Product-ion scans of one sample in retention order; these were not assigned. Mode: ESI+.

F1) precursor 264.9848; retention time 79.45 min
strong (>30%): 181.027 247.205
medium (5-30%): 109.137 149.035 163.173 165.194 205.060 207.082 219.232 229.193 246.229 248.118
weak (<5%): 137.170 169.064 177.185 180.179 204.202 233.245

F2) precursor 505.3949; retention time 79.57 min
strong (>30%): 487.471 488.321
medium (5-30%): 377.315 404.890 411.228 417.154 445.262 446.056 447.193 459.474 461.869 463.398 469.202 470.082 475.078 475.928 486.783 496.831

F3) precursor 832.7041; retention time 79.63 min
strong (>30%): 183.968
medium (5-30%): 185.029
weak (<5%): 355.016 478.469 500.307 576.995 650.036 691.818 745.545 754.342 772.833 813.956 814.697 818.138

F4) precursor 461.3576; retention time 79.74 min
strong (>30%): 303.231 401.184 403.230 443.370 444.348
medium (5-30%): 141.103 148.953 155.135 289.179 291.144 307.199 321.175 329.379 365.197 417.238 418.229 425.396 426.440

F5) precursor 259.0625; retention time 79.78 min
strong (>30%): 199.102 217.123 241.229
medium (5-30%): 120.987 127.034 135.139 149.094 156.943 174.974 185.169 203.029 211.170 213.091 215.092 218.264 227.253 231.042 242.202

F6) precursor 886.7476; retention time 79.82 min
strong (>30%): 184.064 868.527
medium (5-30%): 185.975 510.549 519.664 574.632 601.737 604.265 769.812 801.826 826.537 828.528 829.585 845.166 865.324 869.776
weak (<5%): 768.694 807.625

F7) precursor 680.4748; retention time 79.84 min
strong (>30%): 624.535 662.469 663.473
medium (5-30%): 393.687 568.400 606.570 608.405 619.084 619.953 620.612 622.155 623.542 635.420 636.529 637.962 644.150 649.666 672.005

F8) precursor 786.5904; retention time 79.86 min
strong (>30%): 183.962
medium (5-30%): 669.105 726.426 727.153 743.614 744.452 768.604
weak (<5%): 237.190 392.297 404.651 504.391 587.606 601.697 630.138 702.647 724.883 729.863 769.463

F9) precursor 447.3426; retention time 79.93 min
strong (>30%): 141.064 289.069 307.155
medium (5-30%): 99.113 387.013 429.376 430.392 431.130
weak (<5%): 148.977 359.239 385.216 389.146 390.127 411.216

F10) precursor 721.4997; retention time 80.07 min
strong (>30%): 184.071
medium (5-30%): 133.084 185.075 186.075 247.203 291.229
weak (<5%): 121.064 124.999 147.078 165.089 177.110

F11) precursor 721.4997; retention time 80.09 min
strong (>30%): 705.530
medium (5-30%): 184.083 185.081 661.665 662.547 703.816 704.611
weak (<5%): 177.125 291.338 335.341 364.313 398.012 643.574 663.519 664.296 679.674 706.683

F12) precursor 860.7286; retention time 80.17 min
strong (>30%): 184.079
medium (5-30%): 185.104 186.001 560.560 802.096 842.733 843.710
weak (<5%): 547.477 587.534 595.655 701.216 719.743 773.356 775.585 786.352 800.870 803.002 838.797

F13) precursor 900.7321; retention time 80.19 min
strong (>30%): 184.035 601.664 603.655 841.629 865.792 882.684 883.767
medium (5-30%): 520.538 599.508 600.917 621.478 629.776 717.849 785.753 813.816 815.619 842.505 891.338

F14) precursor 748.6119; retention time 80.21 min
strong (>30%): 183.955
medium (5-30%): 185.054 364.280 385.306 607.689 730.040 730.684 731.444
weak (<5%): 186.007 464.350 563.726 605.625 688.004 688.960 689.835 690.543 705.566 739.357

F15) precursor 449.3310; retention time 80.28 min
strong (>30%): 389.141 391.200 431.321 432.346
medium (5-30%): 99.087 141.071 179.038 291.223 295.304 365.132 379.311 390.133 405.300 406.000 413.462 414.288 421.291 433.227

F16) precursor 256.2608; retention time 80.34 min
strong (>30%): 196.168 238.147 239.113
medium (5-30%): 127.081 142.163 152.083 159.117 184.058 195.099 197.202 198.142 199.140 203.255 210.912 214.025 220.118 228.173 235.231

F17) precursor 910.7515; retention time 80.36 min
strong (>30%): 184.142 625.537 825.819 851.788 852.883 892.652 893.392
medium (5-30%): 394.353 564.529 588.459 599.615 603.561 627.662 847.900 850.846 874.624 875.237 894.041

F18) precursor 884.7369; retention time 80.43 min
strong (>30%): 183.999
medium (5-30%): 824.707
weak (<5%): 600.657 601.640 616.624 617.662 628.641 701.829 825.811 826.763 866.168 866.931

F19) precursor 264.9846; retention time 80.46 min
strong (>30%): 222.974 223.975 264.984
medium (5-30%): 221.990 224.976
weak (<5%): 207.001 241.984 247.969

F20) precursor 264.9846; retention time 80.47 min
strong (>30%): 247.093
medium (5-30%): 123.079 149.014 151.123 161.096 163.103 177.090 181.002 205.015 206.938 218.275 219.123 237.186 246.135 248.113
weak (<5%): 95.047 137.069 211.172

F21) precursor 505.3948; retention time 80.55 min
strong (>30%): 487.351 488.337 496.811
medium (5-30%): 309.275 417.369 420.454 423.110 431.254 444.667 445.317 447.331 448.398 460.977 462.167 469.384 477.365 489.034
weak (<5%): 459.341

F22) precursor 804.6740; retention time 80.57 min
strong (>30%): 183.989
medium (5-30%): 591.346 745.616 786.510 787.571
weak (<5%): 184.952 403.256 492.334 512.942 520.354 536.061 621.699 663.620 681.632 744.562 768.807

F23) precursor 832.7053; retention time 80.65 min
strong (>30%): 183.969
medium (5-30%): 185.061 814.380 815.711
weak (<5%): 355.089 387.300 449.327 594.527 773.963 791.159 796.151 800.558 815.006 826.714

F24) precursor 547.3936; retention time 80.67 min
strong (>30%): 305.133 435.236 530.497
medium (5-30%): 323.181 417.110 487.124 489.292 529.523
weak (<5%): 193.040 488.114 511.460 538.281

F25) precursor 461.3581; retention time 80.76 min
strong (>30%): 401.019 403.260 443.429 444.261
medium (5-30%): 141.073 289.278 303.239 307.277 321.393 387.367 404.300 405.277 418.229 419.154 426.329 429.433 431.972 439.714

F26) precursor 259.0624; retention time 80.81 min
strong (>30%): 199.073 217.167 241.143
medium (5-30%): 135.080 157.164 163.199 170.130 184.068 198.221 202.221 203.246 213.238 215.151 223.110 226.266 227.258 231.051 242.045

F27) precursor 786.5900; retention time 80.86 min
strong (>30%): 183.999
medium (5-30%): 726.517 743.438 750.277 768.652 769.465
weak (<5%): 344.114 412.127 488.384 501.331 558.611 593.813 645.743 698.885 709.105 752.830 757.841 780.453

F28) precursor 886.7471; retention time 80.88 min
strong (>30%): 183.953 869.009
medium (5-30%): 185.048 601.531 602.429 657.557 694.010 698.301 703.432 755.575 801.757 826.559 827.557 828.361 851.237 858.090 867.953 877.551

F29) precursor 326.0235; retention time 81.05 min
strong (>30%): 265.994 267.007
medium (5-30%): 233.199 264.988 307.274 308.258 309.233
weak (<5%): 238.190 268.214 284.284

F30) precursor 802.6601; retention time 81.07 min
strong (>30%): 184.001
medium (5-30%): 784.673
weak (<5%): 545.748 546.516 614.583 661.765 758.349 759.582 767.928 785.669

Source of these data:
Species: Homo sapiens
MS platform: LTQ Orbitrap Velos
Treatment: pandemic H1N1 influenza virus (Cal04)
Method: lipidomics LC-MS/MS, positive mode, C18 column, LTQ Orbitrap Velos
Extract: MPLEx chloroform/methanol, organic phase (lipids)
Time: 24 h
Strain: Calu-3
Material: cultured lung cells, lipid extract
Title: Human Calu-3 cell lipidome response to H1N1
Tags: omics, lipidomics, H7N9
